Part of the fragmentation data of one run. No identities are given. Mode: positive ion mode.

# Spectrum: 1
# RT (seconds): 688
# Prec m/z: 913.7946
              peak            peak_mz  RelativeIntensity
                 1           913.7889               1000
                 2           877.7286                 29
                 3            59.0630                 28
                 4           578.5197                 24
                 5           577.5146                 21
                 6           563.5789                 20
                 7           603.5327                 19
                 8           853.5618                 15
                 9           613.5984                 14
                10           853.7150                 13

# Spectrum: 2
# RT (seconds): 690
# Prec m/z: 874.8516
              peak            peak_mz  RelativeIntensity
                 1           575.5019               1000
                 2           601.5172                935
                 3           577.5170                770
                 4           603.5326                190
                 5           689.6414                178
                 6           857.7556                169
                 7           184.0734                 70
                 8           576.5059                 40
                 9           603.6049                 40
                10           575.5738                 37

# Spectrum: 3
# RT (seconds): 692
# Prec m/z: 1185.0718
              peak            peak_mz  RelativeIntensity
                 1          1185.0687               1000
                 2           885.7866                273
                 3           603.5323                180
                 4           605.5479                108
                 5           601.5163                107
                 6           883.7698                104
                 7           911.8030                 65
                 8          1168.0404                 59
                 9           887.8043                 55
                10           575.5008                 25

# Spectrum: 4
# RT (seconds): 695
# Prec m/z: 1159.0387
              peak            peak_mz  RelativeIntensity
                 1          1159.0491               1000
                 2           885.7856                153
                 3           605.5521                141
                 4           601.5190                119
                 5           857.7592                 98
                 6           603.5310                 96
                 7           577.5160                 88
                 8           859.7742                 66
                 9          1142.0084                 37
                10           575.5068                 34

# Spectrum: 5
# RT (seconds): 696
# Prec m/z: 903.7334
              peak            peak_mz  RelativeIntensity
                 1           604.5369               1000
                 2           603.5331                529
                 3           602.5215                169
                 4           606.5524                134
                 5           601.5176                 84
                 6           886.7903                 83
                 7           605.5487                 82

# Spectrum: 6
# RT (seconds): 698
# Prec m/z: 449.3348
              peak            peak_mz  RelativeIntensity
                 1           449.3367               1000
                 2            59.0634                519
                 3            88.1137                 44
                 4           102.1296                 35
                 5           279.1330                 20
                 6           366.2266                 20
                 7           366.1965                 17
                 8           348.3231                 17
                 9           386.3578                 17
                10           366.1671                 16

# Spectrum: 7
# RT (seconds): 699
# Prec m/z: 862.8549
              peak            peak_mz  RelativeIntensity
                 1           862.8507               1000
                 2           591.6047                524
                 3           563.5711                262
                 4           589.5883                189
                 5           563.5001                110
                 6           589.5173                108
                 7           533.5276                106
                 8           575.5023                 80
                 9           519.5105                 71
                10           577.5156                 63

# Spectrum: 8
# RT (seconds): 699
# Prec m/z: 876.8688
              peak            peak_mz  RelativeIntensity
                 1           577.5156               1000
                 2           603.5314                732
                 3           575.5005                133
                 4           579.5284                117
                 5           576.5041                 73
                 6           859.7640                 61
                 7           602.5170                 60
                 8           578.5196                 49
                 9           605.5438                 42

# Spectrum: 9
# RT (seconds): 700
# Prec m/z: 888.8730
              peak            peak_mz  RelativeIntensity
                 1           888.8671               1000
                 2           617.6179                553
                 3           589.5889                383
                 4           589.5171                382
                 5           601.5165                197
                 6           591.5325                196
                 7           591.6037                167
                 8           603.5329                154
                 9           703.6592                 81
                10           533.5266                 74

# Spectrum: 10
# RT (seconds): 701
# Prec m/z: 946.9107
              peak            peak_mz  RelativeIntensity
                 1           946.9038               1000
                 2           619.6009                878
                 3           647.6317                559
                 4           673.6479                254
                 5           929.8848                156
                 6           659.5961                102
                 7           645.6155                 81
                 8           591.5683                 70
                 9            88.1134                 55
                10           577.5164                 54

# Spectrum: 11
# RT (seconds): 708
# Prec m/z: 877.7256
              peak            peak_mz  RelativeIntensity
                 1           578.5206               1000
                 2           604.5358                685
                 3           577.5160                568
                 4           603.5320                316
                 5           576.5049                105
                 6           580.5338                 73
                 7           575.5010                 61
                 8           606.6256                 60
                 9           860.7740                 56
                10           579.5292                 52

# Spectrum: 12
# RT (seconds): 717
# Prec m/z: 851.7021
              peak            peak_mz  RelativeIntensity
                 1           578.5190               1000
                 2           577.5138                497
                 3           552.5035                365
                 4           551.5001                189

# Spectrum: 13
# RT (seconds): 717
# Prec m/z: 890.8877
              peak            peak_mz  RelativeIntensity
                 1           890.8813               1000
                 2           619.6337                346
                 3           591.6038                305
                 4           591.5305                184
                 5           547.5435                162
                 6           561.5587                108
                 7           603.5323                107
                 8           605.6184                 82
                 9           575.5732                 75
                10           617.6191                 66

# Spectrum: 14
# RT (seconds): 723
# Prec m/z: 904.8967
              peak            peak_mz  RelativeIntensity
                 1           605.5456               1000
                 2           603.5320                580
                 3           604.5359                274
                 4           631.5641                 62
                 5           607.5580                 61
                 6           561.5587                 61
                 7           887.7973                 59
                 8           577.5167                 53
                 9           605.6169                 51
                10           602.5204                 41

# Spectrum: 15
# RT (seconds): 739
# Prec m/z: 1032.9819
              peak            peak_mz  RelativeIntensity
                 1          1032.9806               1000
                 2           733.7025                172
                 3           759.7194                151
                 4           577.5170                 90
                 5           731.6863                 46
                 6           605.5476                 32
                 7           689.6426                 24
                 8           647.5950                 24
                 9           675.6254                 21
                10           703.6604                 20

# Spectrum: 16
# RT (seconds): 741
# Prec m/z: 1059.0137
              peak            peak_mz  RelativeIntensity
                 1          1059.0002               1000
                 2           759.7182                245
                 3           785.7355                126
                 4           577.5179                 75
                 5           603.5324                 65
                 6           549.4872                 37
                 7           787.7529                 33
                 8           813.7666                 21
                 9           761.7383                 18
                10           575.5010                 16

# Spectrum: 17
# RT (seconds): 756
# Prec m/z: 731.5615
              peak            peak_mz  RelativeIntensity
                 1           340.2932               1000
                 2           339.2895                845
                 3           184.0726                568
                 4           393.2954                531
                 5           392.2902                480
                 6           590.5566                383
                 7           463.2997                 76
                 8           713.6013                 66
                 9           307.2974                 55
                10           589.5493                 51

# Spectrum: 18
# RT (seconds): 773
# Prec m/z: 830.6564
              peak            peak_mz  RelativeIntensity
                 1           830.6608               1000
                 2           689.6415                266
                 3           715.6558                121
                 4           184.0735                 87
                 5           770.4971                 21
                 6           729.5506                 15
                 7           812.7006                 15
                 8           767.5196                 14
                 9           813.6322                 14
                10           767.4800                 12

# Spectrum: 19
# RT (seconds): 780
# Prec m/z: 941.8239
              peak            peak_mz  RelativeIntensity
                 1           941.8229               1000
                 2           856.7421                 87
                 3            59.0631                 40
                 4           881.7468                 26
                 5           883.7613                 19
                 6           881.5696                 10
                 7           854.5640                  6
                 8           881.7756                  5
                 9           856.4960                  5

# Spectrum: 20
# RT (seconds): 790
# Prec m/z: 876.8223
              peak            peak_mz  RelativeIntensity
                 1           577.5175               1000
                 2           603.5329                680
                 3           575.5018                113
                 4           579.5281                107
                 5           576.5053                 62
                 6           602.5212                 54
                 7           859.7706                 46
                 8           578.5209                 45
                 9           691.6492                 33
                10           605.5460                 32

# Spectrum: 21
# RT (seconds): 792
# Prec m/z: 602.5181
              peak            peak_mz  RelativeIntensity
                 1           602.5165               1000
                 2            88.1136                238
                 3           212.1168                 35
                 4           507.1526                 28
                 5           525.2161                 22
                 6           585.4382                 20
                 7           567.3137                 16
                 8           537.2552                 15
                 9           417.2626                 14
                10           555.2688                 14

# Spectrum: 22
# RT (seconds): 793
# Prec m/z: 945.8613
              peak            peak_mz  RelativeIntensity
                 1           945.8580               1000
                 2           844.6759                 78
                 3            88.1134                 65
                 4           858.6877                 64
                 5           879.7540                 18
                 6            59.0633                 16
                 7           184.0742                 12
                 8           887.7189                 11
                 9           863.7031                 11
                10           877.7244                 11

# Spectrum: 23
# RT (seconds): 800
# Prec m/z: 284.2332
              peak            peak_mz  RelativeIntensity
                 1            88.1136               1000
                 2           284.2322                654
                 3           267.1405                219
                 4           199.1816                205
                 5           239.1487                200
                 6           197.1317                 81
                 7           242.1485                 61
                 8           201.1568                 58
                 9           133.0841                 53
                10           183.1147                 53

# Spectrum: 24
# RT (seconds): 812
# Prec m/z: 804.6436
              peak            peak_mz  RelativeIntensity
                 1           689.6414               1000
                 2           804.6420                303
                 3           414.2693                253
                 4           413.2662                248
                 5           787.6185                 34

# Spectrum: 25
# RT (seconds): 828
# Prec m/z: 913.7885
              peak            peak_mz  RelativeIntensity
                 1           913.7947               1000
                 2           853.5658                 93
                 3           826.5678                 61
                 4            59.0636                 35
                 5           855.7393                 28
                 6           828.7098                 19
                 7           853.7288                 17
                 8           896.7484                 10
                 9           812.6036                 10
                10           910.8669                  9

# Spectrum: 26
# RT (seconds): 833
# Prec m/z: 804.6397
              peak            peak_mz  RelativeIntensity
                 1           689.6422               1000
                 2           414.2699                292
                 3           413.2657                292
                 4           804.6417                272
                 5           787.6167                 35

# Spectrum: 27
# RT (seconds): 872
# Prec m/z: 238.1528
              peak            peak_mz  RelativeIntensity
                 1            88.1135               1000
                 2           238.1556                506
                 3           196.1429                132
                 4           221.1545                122
                 5           196.1088                 95
                 6           154.0969                 67
                 7            84.0830                 58
                 8           112.0521                 43
                 9           154.0620                 30

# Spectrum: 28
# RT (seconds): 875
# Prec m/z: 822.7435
              peak            peak_mz  RelativeIntensity
                 1           822.7511               1000
                 2           549.4867                541
                 3           551.5016                193
                 4           577.5179                191
                 5           523.4707                143
                 6           735.5657                 23
                 7           605.5487                 19

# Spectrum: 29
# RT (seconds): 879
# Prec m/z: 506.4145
              peak            peak_mz  RelativeIntensity
                 1           116.1444               1000
                 2           506.4158                767
                 3            88.1139                402
                 4           102.1294                 73

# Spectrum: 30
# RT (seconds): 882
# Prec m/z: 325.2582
              peak            peak_mz  RelativeIntensity
                 1            88.1137               1000
                 2           325.2585                667
                 3           238.1530                206
                 4           264.9869                133
                 5           242.1858                127
                 6           223.1071                115
                 7           196.1469                 96
                 8           224.1765                 86
                 9           283.1673                 82
                10           208.1713                 70

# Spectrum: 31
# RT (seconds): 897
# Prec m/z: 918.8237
              peak            peak_mz  RelativeIntensity
                 1           918.8335               1000
                 2           831.5842                156
                 3           836.6665                 51
                 4           833.6469                 48
                 5           619.5609                 35
                 6            88.1135                 32
                 7            59.0632                 25
                 8           735.6233                 17
                 9           859.6096                 16
                10           603.5289                 14

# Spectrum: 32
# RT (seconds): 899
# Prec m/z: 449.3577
              peak            peak_mz  RelativeIntensity
                 1            59.0631               1000
                 2           102.1287                 43

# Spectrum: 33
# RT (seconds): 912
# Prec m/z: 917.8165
              peak            peak_mz  RelativeIntensity
                 1           917.8237               1000
                 2           835.6666                 86
                 3            59.0631                 42
                 4           832.5925                 26
                 5           618.5565                 25
                 6           830.5661                 24
                 7           832.6688                 24
                 8           854.5740                 21
                 9           816.6415                 19
                10           830.6655                 17

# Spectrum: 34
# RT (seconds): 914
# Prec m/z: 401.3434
              peak            peak_mz  RelativeIntensity
                 1           401.3410               1000
                 2            88.1134                222
                 3           341.0943                 84
                 4           383.3287                 69
                 5           384.2828                 57
                 6            89.1163                 57
                 7           280.9311                 29
                 8           365.3215                 29
                 9           272.1547                 24
                10           340.9843                 20

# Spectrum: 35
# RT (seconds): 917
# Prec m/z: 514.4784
              peak            peak_mz  RelativeIntensity
                 1            88.1139               1000
                 2           514.4819                917
                 3           413.2652                670
                 4           102.1285                 91
                 5           454.1624                 62
                 6           329.2032                 50
                 7           454.2138                 39

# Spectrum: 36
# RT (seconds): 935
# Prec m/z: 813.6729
              peak            peak_mz  RelativeIntensity
                 1           813.6801               1000
                 2           184.0736                207
                 3           795.6834                 32
                 4           628.5375                 14
                 5           633.6310                 10
                 6           207.9978                  9
                 7           726.5249                  8
                 8           659.6014                  7

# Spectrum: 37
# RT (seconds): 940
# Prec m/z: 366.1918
              peak            peak_mz  RelativeIntensity
                 1           279.0935               1000
                 2            88.1135                477
                 3           201.0460                126

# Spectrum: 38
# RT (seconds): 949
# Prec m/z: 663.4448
              peak            peak_mz  RelativeIntensity
                 1           663.4522               1000
                 2           607.3902                275
                 3           495.2651                266
                 4           551.3275                237
                 5           576.4185                165
                 6           562.4031                 82
                 7           439.1993                 74
                 8           383.1438                 26
                 9           102.1294                 20
                10           327.0771                 16

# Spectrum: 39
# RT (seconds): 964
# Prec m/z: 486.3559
              peak            peak_mz  RelativeIntensity
                 1           413.2663               1000
                 2           486.3519                827
                 3            88.1138                195
                 4           301.1395                 49

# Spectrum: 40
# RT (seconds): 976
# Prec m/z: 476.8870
              peak            peak_mz  RelativeIntensity
                 1           416.9808               1000
                 2           416.9445                216
                 3           254.8888                169
                 4           416.9085                162
                 5           432.9666                110
                 6           398.9688                106
                 7            59.0625                102
                 8           356.9319                100
                 9           356.9558                100
                10           263.0128                 86

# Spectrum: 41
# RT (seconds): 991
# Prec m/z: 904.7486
              peak            peak_mz  RelativeIntensity
                 1           605.5426               1000
                 2           603.5314                494
                 3           604.5368                247
                 4           887.8007                 57
                 5           631.5643                 57
                 6           607.5579                 55
                 7           577.5189                 45
                 8           602.5239                 37
                 9           606.5508                 32

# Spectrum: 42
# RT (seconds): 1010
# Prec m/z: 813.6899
              peak            peak_mz  RelativeIntensity
                 1           813.6820               1000
                 2           184.0736                207
                 3           795.6819                 29
                 4           628.5336                 21
                 5           207.9983                  9
                 6           633.6381                  8
                 7           659.6025                  8

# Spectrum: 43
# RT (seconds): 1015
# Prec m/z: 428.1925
              peak            peak_mz  RelativeIntensity
                 1           102.1284               1000
                 2            88.1141                764
                 3           271.1547                290
                 4           367.9505                105
                 5           299.1483                102
                 6           367.8972                 78
                 7           411.1650                 64
                 8           411.2702                 64
                 9           411.2442                 62
                10           186.1228                 57

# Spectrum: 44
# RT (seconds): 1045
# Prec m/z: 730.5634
              peak            peak_mz  RelativeIntensity
                 1           730.5706               1000
                 2           339.2893                350
                 3           392.2911                189
                 4           589.5532                 97
                 5           340.2917                 26
                 6           462.3017                 18
                 7           307.2993                 18
                 8           294.3160                 14
                 9           391.2808                 13
                10           712.5652                 13

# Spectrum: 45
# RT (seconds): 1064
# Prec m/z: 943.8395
              peak            peak_mz  RelativeIntensity
                 1           943.8401               1000
                 2            59.0638                 35
                 3            88.1138                 23
                 4           883.5626                  7

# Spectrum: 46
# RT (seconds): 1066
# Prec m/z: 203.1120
              peak            peak_mz  RelativeIntensity
                 1            82.9995               1000
                 2           143.0555                992
                 3           101.0094                791
                 4           203.1129                374
                 5           143.0195                196
                 6           102.1286                102
                 7           161.0664                 99
                 8           101.9510                 92
                 9           102.0917                 62
                10           142.9731                 42

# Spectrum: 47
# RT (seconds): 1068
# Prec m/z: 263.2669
              peak            peak_mz  RelativeIntensity
                 1           132.1394               1000
                 2           263.2703                284
                 3           143.0558                233
                 4           203.1133                172
                 5           101.0095                147
                 6            86.0982                135
                 7           104.9938                109
                 8           203.0769                105
                 9            82.9998                 91
                10           143.0213                 75

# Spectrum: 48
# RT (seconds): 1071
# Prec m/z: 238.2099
              peak            peak_mz  RelativeIntensity
                 1            88.1138               1000
                 2           238.2133                192
                 3           196.1463                 55
                 4           196.1091                 39
                 5            84.0822                 36

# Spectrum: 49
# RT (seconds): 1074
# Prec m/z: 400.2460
              peak            peak_mz  RelativeIntensity
                 1            88.1141               1000
                 2           400.2462                584
                 3           383.2803                261
                 4           271.1531                172

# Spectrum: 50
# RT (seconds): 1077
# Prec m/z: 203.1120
              peak            peak_mz  RelativeIntensity
                 1           143.0562               1000
                 2           101.0104                818
                 3            82.9993                808
                 4           203.1129                337
                 5           143.0258                266
                 6           111.0026                150
                 7           151.0754                 87
                 8           186.0433                 73
                 9           186.1164                 73
                10           140.0722                 63

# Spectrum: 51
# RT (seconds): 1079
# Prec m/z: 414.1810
              peak            peak_mz  RelativeIntensity
                 1            88.1135               1000
                 2           102.1288                212
                 3           327.2102                 72
                 4           341.0913                 62
                 5           100.1136                 31
                 6           354.0234                 30

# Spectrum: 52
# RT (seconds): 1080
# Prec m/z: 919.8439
              peak            peak_mz  RelativeIntensity
                 1           919.8421               1000
                 2            88.1135                 45
                 3            59.0656                 22
                 4           858.0218                 15

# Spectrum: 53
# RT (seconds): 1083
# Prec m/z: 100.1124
              peak            peak_mz  RelativeIntensity
                 1            55.0579               1000
                 2           100.1143                905
                 3            83.0881                772
                 4            53.0420                 40

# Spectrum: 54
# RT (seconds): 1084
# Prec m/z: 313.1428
              peak            peak_mz  RelativeIntensity
                 1           149.0234               1000
                 2            91.0562                749
                 3           205.0839                212
                 4           239.0777                104
                 5           184.1010                 68
                 6           121.0292                 55
                 7            88.1132                 47
                 8           212.1370                 37
                 9            93.0360                 32
                10            59.0625                 32

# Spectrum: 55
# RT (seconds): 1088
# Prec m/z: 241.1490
              peak            peak_mz  RelativeIntensity
                 1            98.9765               1000
                 2           140.0026                494
                 3           180.9791                382
                 4           241.1519                156
                 5           159.0335                131
                 6           200.0596                101
                 7           158.9970                 92
                 8           181.0286                 73
                 9           200.0243                 42
                10            54.9893                 38

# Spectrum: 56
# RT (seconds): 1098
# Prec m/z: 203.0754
              peak            peak_mz  RelativeIntensity
                 1            82.9998               1000
                 2           143.0568                867
                 3           101.0102                805
                 4           143.0222                237
                 5           101.9569                 88
                 6           161.0677                 75
                 7           111.0041                 57
                 8           102.1312                 57
                 9           151.0757                 40
                10           186.0830                 36

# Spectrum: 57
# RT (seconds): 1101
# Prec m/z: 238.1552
              peak            peak_mz  RelativeIntensity
                 1           238.1548               1000
                 2            88.1140                880
                 3           196.1440                286
                 4           221.1533                189
                 5            98.9762                167
                 6            84.0827                154
                 7           112.0513                127
                 8           196.1072                120
                 9           154.0620                107
                10           193.1566                 96

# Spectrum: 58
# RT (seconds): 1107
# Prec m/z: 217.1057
              peak            peak_mz  RelativeIntensity
                 1           217.1048               1000
                 2            98.9762                925
                 3           157.0178                567
                 4           158.0124                115
                 5           173.0843                 73
                 6            54.9892                 68
                 7           158.9969                 58
                 8           157.0484                 57
                 9           155.0702                 57
                10           114.9235                 46

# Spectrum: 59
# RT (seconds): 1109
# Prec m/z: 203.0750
              peak            peak_mz  RelativeIntensity
                 1            82.9994               1000
                 2           143.0556                890
                 3           101.0100                763
                 4           203.0722                211
                 5           143.0183                164
                 6           102.0946                 76
                 7           161.0635                 65
                 8           101.9489                 59
                 9           125.0195                 53
                10           144.0552                 47

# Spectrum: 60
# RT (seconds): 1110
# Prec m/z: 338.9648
              peak            peak_mz  RelativeIntensity
                 1           338.9681               1000
                 2           256.9645                589
                 3           158.9958                504
                 4           219.0173                351
                 5            98.9769                309
                 6           279.0492                176
                 7           219.0523                149
                 8           279.0726                133
                 9           256.1305                 93
                10           102.1298                 90

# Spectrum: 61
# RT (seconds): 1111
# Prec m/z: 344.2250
              peak            peak_mz  RelativeIntensity
                 1           327.0773               1000
                 2           327.0087                351
                 3            98.9856                201
                 4           250.9997                169
                 5           174.9926                135
                 6           215.0251                 70
                 7           327.2027                 57
                 8           152.0628                 48
                 9           233.0376                 44
                10           242.9846                 37

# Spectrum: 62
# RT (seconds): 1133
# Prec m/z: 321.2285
              peak            peak_mz  RelativeIntensity
                 1           200.9716               1000
                 2           260.9584                508
                 3           261.0290                343
                 4           238.1551                341
                 5           172.9432                253
                 6            98.9765                186
                 7           279.2184                132
                 8           196.1125                107
                 9           214.9883                 87
                10           238.1212                 83

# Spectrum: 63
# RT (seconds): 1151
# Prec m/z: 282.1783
              peak            peak_mz  RelativeIntensity
                 1           180.9782               1000
                 2           282.1821                787
                 3           223.1087                197
                 4            88.1137                187
                 5           162.0058                182
                 6           247.1172                124
                 7           265.1652                107
                 8           240.1684                105
                 9           199.1420                104
                10           181.0602                101

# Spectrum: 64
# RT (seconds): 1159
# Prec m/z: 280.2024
              peak            peak_mz  RelativeIntensity
                 1            98.9764               1000
                 2           158.9969                463
                 3           280.2011                451
                 4           159.0328                424
                 5           160.0364                370
                 6           202.0501                358
                 7           160.0000                345
                 8            99.9795                263
                 9           149.0235                244
                10           150.0260                241

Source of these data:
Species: Mus musculus
Material: sciatic nerve
Health: diabetic
Genotype: db/db
Enos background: +/+
Dataset: Metabolomics Workbench ST000672 - GNPS - Diabetic Microvascular Plasma/Tissue Comparison (part II)
